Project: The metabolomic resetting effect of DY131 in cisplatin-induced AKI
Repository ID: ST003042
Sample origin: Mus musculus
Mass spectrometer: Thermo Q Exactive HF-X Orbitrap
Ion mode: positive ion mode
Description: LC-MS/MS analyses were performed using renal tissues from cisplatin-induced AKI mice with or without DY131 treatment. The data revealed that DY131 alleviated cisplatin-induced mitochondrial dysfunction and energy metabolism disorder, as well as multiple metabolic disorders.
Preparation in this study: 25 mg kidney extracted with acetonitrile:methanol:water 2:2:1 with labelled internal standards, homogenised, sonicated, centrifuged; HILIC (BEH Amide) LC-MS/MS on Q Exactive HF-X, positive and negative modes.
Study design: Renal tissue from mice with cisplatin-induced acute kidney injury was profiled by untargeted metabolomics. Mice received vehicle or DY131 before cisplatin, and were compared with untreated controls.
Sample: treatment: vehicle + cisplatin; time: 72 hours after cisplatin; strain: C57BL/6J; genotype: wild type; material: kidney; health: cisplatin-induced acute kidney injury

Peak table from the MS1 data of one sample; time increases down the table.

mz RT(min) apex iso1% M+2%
169.1 2.56 2.5e5 - -
288.3 2.56 1.7e5 - -
186.1 2.56 1.6e5 - -
253.1 2.56 1.5e5 - -
100.1 2.56 1.2e5 - -
160.0 2.56 1.2e5 - -
708.5 2.56 7.0e4 - -
212.2 2.56 6.6e4 - -
144.1 2.56 6.1e4 - -
191.1 2.58 3.3e5 - -
326.1 2.58 1.4e5 - -
290.1 2.58 1.4e5 - -
178.1 2.58 1.1e5 - -
207.2 2.58 8.5e4 - -
303.1 2.58 7.8e4 - -
272.2 2.58 7.0e4 - -
313.3 2.58 5.9e4 - -
368.4 2.59 2.6e5 - -
283.1 2.59 2.1e5 - -
539.3 2.59 4.1e4 - -
199.2 2.61 7.0e4 - -
170.1 2.62 3.4e5 - -
557.3 2.62 1.8e5 47 -
366.3 2.64 2.2e5 - -
342.3 2.64 1.6e5 - -
882.6 2.65 1.3e5 - -
210.2 2.65 8.5e4 - -
574.3 2.65 7.3e4 - -
509.3 2.68 1.0e5 - -
858.6 2.70 3.8e5 46 -
140.1 2.70 1.9e5 - -
508.3 2.70 1.9e5 - -
339.3 2.71 2.2e5 - -
484.3 2.71 1.8e5 - -
102.1 2.71 1.6e5 - -
337.3 2.80 3.0e5 - -
147.0 2.82 3.9e5 - -
703.5 2.85 2.5e5 - -
239.1 2.85 1.5e5 - -
201.0 2.86 2.4e5 - -
88.1 2.86 1.7e5 - -
398.7 2.86 1.5e5 - -
601.5 2.88 3.5e5 - -
140.1 2.89 2.2e5 - -
171.1 2.89 2.1e5 - -
256.3 2.91 2.7e5 - -
384.1 2.91 1.5e5 - -
100.1 2.91 1.2e5 - -
776.6 2.92 3.3e5 - -
208.2 2.92 2.5e5 - -
690.5 2.92 2.0e5 - -
124.1 2.92 1.2e5 - -
81.1 2.92 1.2e5 - -
386.1 2.92 9.8e4 - -
129.1 2.94 2.5e5 - -
206.1 2.94 2.3e5 - -
84.1 2.95 3.3e5 - -
678.5 2.95 1.7e5 - -
822.6 2.95 1.2e5 - -
375.1 2.95 9.4e4 - -
130.1 2.95 7.8e4 - -
180.0 2.95 5.6e4 - -
97.0 2.97 3.6e5 - -
285.1 2.97 2.4e5 - -
219.1 2.97 9.6e4 - -
463.3 2.97 6.8e4 - -
339.1 2.97 6.4e4 - -
835.6 2.98 2.5e5 - -
169.1 2.98 2.2e5 - -
341.3 2.98 1.7e5 - -
140.1 2.98 1.5e5 - -
339.3 2.98 1.3e5 - -
142.1 2.98 9.0e4 - -
125.1 3.00 3.5e5 - -
286.1 3.00 2.8e5 - -
102.1 3.01 2.4e5 - -
337.3 3.01 2.4e5 - -
104.1 3.04 3.3e5 - -
94.0 3.06 3.7e5 - -
129.1 3.12 3.9e5 - -
707.1 3.13 2.1e5 - -
340.0 3.15 3.7e5 - -
154.1 3.15 2.4e5 - -
446.1 3.15 2.0e5 - -
130.2 3.16 2.5e5 - -
97.0 3.16 1.9e5 - -
794.6 3.16 1.9e5 - -
336.1 3.16 1.8e5 - -
499.1 3.16 1.2e5 - -
342.0 3.18 1.5e5 - -
283.0 3.18 1.4e5 - -
177.0 3.19 3.7e5 - -
188.1 3.19 2.7e5 - -
553.1 3.19 1.3e5 - -
144.1 3.19 5.3e4 - -
240.1 3.21 3.6e5 - -
192.1 3.21 1.3e5 - -
219.1 3.22 2.3e5 - -
239.1 3.22 2.1e5 - -
186.1 3.22 1.9e5 - -
